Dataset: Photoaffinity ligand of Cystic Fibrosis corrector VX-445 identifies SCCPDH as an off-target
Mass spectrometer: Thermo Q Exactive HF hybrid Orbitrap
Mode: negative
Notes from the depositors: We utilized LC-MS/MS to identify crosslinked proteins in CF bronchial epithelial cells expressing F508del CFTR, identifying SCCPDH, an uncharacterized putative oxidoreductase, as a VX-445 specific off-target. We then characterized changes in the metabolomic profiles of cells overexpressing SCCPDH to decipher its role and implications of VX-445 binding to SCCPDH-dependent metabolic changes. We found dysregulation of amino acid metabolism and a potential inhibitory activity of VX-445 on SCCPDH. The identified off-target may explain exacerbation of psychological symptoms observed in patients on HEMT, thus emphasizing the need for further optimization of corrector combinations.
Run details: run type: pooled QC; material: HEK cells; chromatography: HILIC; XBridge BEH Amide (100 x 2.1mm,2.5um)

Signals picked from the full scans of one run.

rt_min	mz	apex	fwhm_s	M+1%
9.58	408.163	2.9e4	5	16
9.59	549.168	5.0e4	6	20
9.65	348.001	1.2e5	6	-
9.65	289.033	1.5e5	13	-
9.66	387.010	3.6e4	16	-
9.69	112.985	2.3e5	5	-
9.76	133.013	1.2e5	6	-
9.76	196.894	3.4e4	31	-
9.77	134.046	1.3e5	4	-
9.77	394.059	2.6e4	7	-
9.79	319.044	3.8e4	16	-
9.80	134.046	1.2e5	8	-
9.82	132.867	1.4e5	1	-
9.83	347.004	4.4e4	5	13
9.84	391.147	2.4e4	5	-
9.85	112.985	2.3e5	4	-
9.85	132.867	1.6e5	6	-
9.88	373.102	4.2e4	6	-
9.92	449.153	6.6e4	6	17
9.93	261.109	9.5e4	6	13
9.93	133.013	9.4e4	5	-
9.93	192.928	2.7e4	31	-
9.94	146.923	2.8e4	27	-
9.95	711.092	5.8e4	4	56
9.96	858.058	4.0e4	7	36
9.96	106.041	1.2e5	1	-
9.96	730.091	5.6e4	6	31
9.96	993.659	4.7e4	3	65
9.96	475.091	3.2e4	7	-
9.96	235.004	2.8e4	13	-
9.96	252.994	2.5e4	13	-
9.97	112.936	1.1e5	3	-
9.97	73.569	9.8e4	6	-
9.97	782.062	4.2e4	7	32
9.98	662.604	6.0e4	5	15
9.98	193.926	4.7e4	16	-
9.98	267.010	2.7e4	15	-
9.98	111.008	2.8e4	6	-
9.99	149.936	4.9e4	15	-
9.99	133.013	1.1e5	4	-
10.00	112.936	8.4e4	2	-
10.01	290.968	3.0e4	6	-
10.03	884.171	8.7e4	4	34
10.03	202.997	3.1e4	33	-
10.03	112.985	2.3e5	4	-
10.03	134.027	4.3e4	6	-
10.03	133.013	1.3e5	2	6
10.04	443.128	4.9e4	4	20
10.04	222.058	2.7e4	6	-
10.05	243.042	9.0e4	8	-
10.05	320.985	2.9e4	6	-
10.05	111.008	3.6e4	3	-
10.05	192.023	3.2e4	19	-
10.05	438.997	2.9e4	9	-
10.05	465.110	2.8e4	5	-
10.06	481.090	3.8e4	5	-
10.06	91.030	2.7e4	7	-
10.06	260.026	2.7e4	6	-
10.08	111.008	3.7e4	1	-
10.08	341.019	5.5e4	8	-
10.09	90.010	5.8e4	106	-
10.09	453.018	2.6e4	7	-
10.11	111.008	3.6e4	8	-
10.18	314.906	3.8e4	12	-
10.19	216.928	4.6e4	12	-
10.20	533.106	6.1e4	6	20
10.21	136.862	4.7e4	17	-
10.21	106.041	5.5e4	5	-
10.22	91.030	3.1e4	12	-
10.22	112.985	2.2e5	2	-
10.22	338.067	4.4e4	6	12
10.23	132.867	1.6e5	16	-
10.23	104.025	4.2e4	123	-
10.24	134.864	1.2e5	14	-
10.24	164.956	3.7e4	12	-
10.25	112.985	2.2e5	2	-
10.25	445.053	3.1e4	5	-
10.28	558.065	1.1e5	6	19
10.28	112.985	2.1e5	3	-
10.31	128.877	2.4e4	3	-
10.32	158.968	3.4e4	8	-
10.32	126.880	3.0e4	3	-
10.32	180.899	2.6e4	3	-
10.33	289.949	1.2e5	4	30
10.33	304.909	9.3e4	7	19
10.33	742.801	3.0e4	8	-
10.33	294.880	2.8e4	3	-
10.33	574.861	2.5e4	3	-
10.34	262.930	8.6e4	4	27
10.34	175.968	5.3e4	5	-
10.34	235.926	3.7e4	6	-
10.34	392.906	3.5e4	4	-
10.34	307.907	2.8e4	7	-
10.34	614.900	2.6e4	5	-
10.35	502.918	7.2e4	5	41
10.35	148.949	5.9e4	9	-
10.35	288.937	5.7e4	8	-
10.36	210.949	1.5e5	10	15
10.36	131.984	1.1e5	9	-
10.36	500.920	9.8e4	5	-
10.36	90.010	6.3e4	31	-
10.36	501.921	6.0e4	5	-
10.36	180.973	3.9e4	11	-
10.36	164.944	1.2e5	10	17
10.36	278.925	8.5e4	9	30
10.36	276.954	5.4e4	6	-
10.36	244.964	3.5e4	6	-
10.36	340.946	3.0e4	7	-
10.37	102.988	5.8e4	10	-
10.37	226.966	5.2e4	9	19
10.37	743.303	2.7e4	5	-
10.38	371.508	4.6e4	3	-
10.38	362.507	4.0e4	4	46
10.38	651.048	3.9e4	3	44
10.38	98.907	2.4e4	8	-
10.39	336.521	2.1e5	5	31
10.39	370.508	8.8e4	5	45
10.39	393.511	7.3e4	5	70
10.39	788.031	7.1e4	6	66
10.39	86.994	6.7e4	8	-
10.39	404.496	5.6e4	5	-
10.39	158.484	4.5e4	2	-
10.39	192.939	4.4e4	10	-
10.39	120.954	4.2e4	10	-
10.39	430.478	4.1e4	4	72
10.39	159.474	3.8e4	3	-
10.39	246.960	2.8e4	8	-
10.39	427.499	2.4e4	5	78
10.40	278.915	2.2e5	5	29
10.40	158.986	8.6e4	8	-
10.40	136.939	7.5e4	5	-
10.40	628.052	4.6e4	4	-
10.40	70.999	4.5e4	7	-
10.40	666.045	3.6e4	5	57
10.40	151.520	3.1e4	6	-
10.40	578.949	2.9e4	4	-
10.40	373.487	2.5e4	3	-
10.41	617.060	1.9e5	4	47
10.41	262.902	6.3e4	4	-
10.41	404.997	5.5e4	4	57
10.41	704.043	5.4e4	4	-
10.41	726.015	5.3e4	6	-
10.41	262.912	3.5e4	6	-
10.41	212.937	3.1e4	5	-
10.41	651.549	3.0e4	5	57
10.41	394.893	2.9e4	4	-
10.41	194.927	7.8e4	5	-
10.41	98.964	4.8e4	5	-
10.41	330.877	2.4e4	4	-
10.41	392.895	6.2e4	5	-
10.41	97.959	4.9e4	4	-
10.41	422.473	2.3e4	5	-
10.42	210.940	2.2e5	5	12
10.42	280.913	6.5e4	5	-
10.42	120.944	6.1e4	5	-
10.42	396.490	4.3e4	5	75
10.42	677.027	4.1e4	3	59
10.42	115.991	2.6e4	7	-
10.42	508.874	2.4e4	4	-
10.42	618.562	2.5e4	3	-
10.42	78.959	2.1e5	1	-
10.42	116.928	3.5e4	15	-
10.43	727.016	2.5e4	5	-
10.43	89.024	2.2e5	8	-
10.43	356.999	2.4e4	4	-
10.45	349.054	3.1e4	6	-
10.48	78.959	2.0e5	1	-
10.48	132.980	5.2e4	2	-
10.48	248.078	3.8e4	16	-
10.48	202.072	2.9e4	13	-
10.49	132.867	1.4e5	4	-
10.49	78.959	2.0e5	2	-
10.51	132.867	1.6e5	2	-
10.52	162.839	2.5e4	6	-
10.53	112.985	2.0e5	5	-
10.53	104.025	3.4e4	12	-
10.53	160.841	2.5e4	7	-
10.57	259.023	2.1e5	8	8
10.58	78.959	2.3e5	4	-
10.61	112.985	2.0e5	2	3
10.61	91.030	2.6e4	7	-
10.62	134.047	4.8e4	2	-
10.63	132.867	2.0e5	7	-
10.63	107.025	4.5e4	6	-
10.64	232.932	2.3e4	16	-
10.64	112.985	2.1e5	3	-
10.65	132.867	2.0e5	3	-
10.68	90.010	5.2e4	5	-
10.70	78.959	2.3e5	3	-
10.71	112.985	2.2e5	4	-
10.71	195.051	3.5e4	31	-
10.71	134.046	5.3e4	7	-
10.71	107.025	4.3e4	12	-
10.73	685.008	4.0e4	9	19
10.74	106.041	8.0e4	1	-
10.74	92.996	3.4e4	38	-
10.74	231.932	5.4e4	29	-
10.74	587.032	5.1e4	8	-
10.76	96.960	1.6e5	1	-
10.77	78.959	2.3e5	3	-
